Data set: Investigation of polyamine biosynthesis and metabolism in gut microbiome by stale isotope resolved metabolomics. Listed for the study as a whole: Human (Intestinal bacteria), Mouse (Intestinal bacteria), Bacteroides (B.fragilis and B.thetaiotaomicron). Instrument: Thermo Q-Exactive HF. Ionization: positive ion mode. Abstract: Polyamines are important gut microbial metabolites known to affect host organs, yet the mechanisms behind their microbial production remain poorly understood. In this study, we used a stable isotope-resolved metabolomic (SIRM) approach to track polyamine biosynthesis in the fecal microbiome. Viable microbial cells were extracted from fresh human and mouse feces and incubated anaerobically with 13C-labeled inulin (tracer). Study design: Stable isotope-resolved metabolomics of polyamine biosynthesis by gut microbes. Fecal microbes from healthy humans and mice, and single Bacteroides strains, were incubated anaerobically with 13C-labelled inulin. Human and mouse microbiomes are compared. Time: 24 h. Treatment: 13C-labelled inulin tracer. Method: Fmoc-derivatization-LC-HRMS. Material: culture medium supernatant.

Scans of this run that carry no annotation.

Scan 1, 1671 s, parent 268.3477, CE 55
ProductMz: 203.108 124.146 90.154
Relative: 100 86 95

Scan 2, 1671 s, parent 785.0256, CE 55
ProductMz: 766.910 590.831 190.875 98.071 79.938
Relative: 88 100 85 78 81

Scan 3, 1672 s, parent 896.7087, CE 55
ProductMz: 737.715 549.463 436.318 407.787 373.942 337.850 237.175 225.069
Relative: 70 100 74 70 72 82 64 66

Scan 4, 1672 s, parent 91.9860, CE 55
ProductMz: 57.803 56.746 53.902
Relative: 100 95 88

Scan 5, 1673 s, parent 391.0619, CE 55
ProductMz: 214.235 187.197 138.020 127.810 110.761 106.265 83.536 71.371 63.389
Relative: 88 100 92 86 78 78 69 83 75

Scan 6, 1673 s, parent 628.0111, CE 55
ProductMz: 234.063 134.887 124.880 124.040 116.889 85.011 82.902
Relative: 94 81 91 95 100 83 79

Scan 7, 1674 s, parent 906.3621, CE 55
ProductMz: 867.700 708.595 522.837 512.609 211.228 117.997 89.882
Relative: 100 94 95 97 95 84 84

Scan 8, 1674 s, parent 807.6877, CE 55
ProductMz: 485.895 150.765 93.970 67.813
Relative: 100 93 98 98

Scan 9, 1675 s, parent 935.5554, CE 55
ProductMz: 933.573 180.399 121.912 78.974
Relative: 100 92 97 84

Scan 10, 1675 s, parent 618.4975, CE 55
ProductMz: 171.582 143.901 100.748 99.404 79.970 65.023
Relative: 100 90 92 85 85 99

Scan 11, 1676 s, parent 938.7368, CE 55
ProductMz: 676.039 511.128 438.881 245.458 159.409 73.431
Relative: 92 100 87 88 89 90

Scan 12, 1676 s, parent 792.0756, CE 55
ProductMz: 732.349 270.986 257.988 184.985 183.093 91.988 55.983
Relative: 91 77 78 77 85 100 64
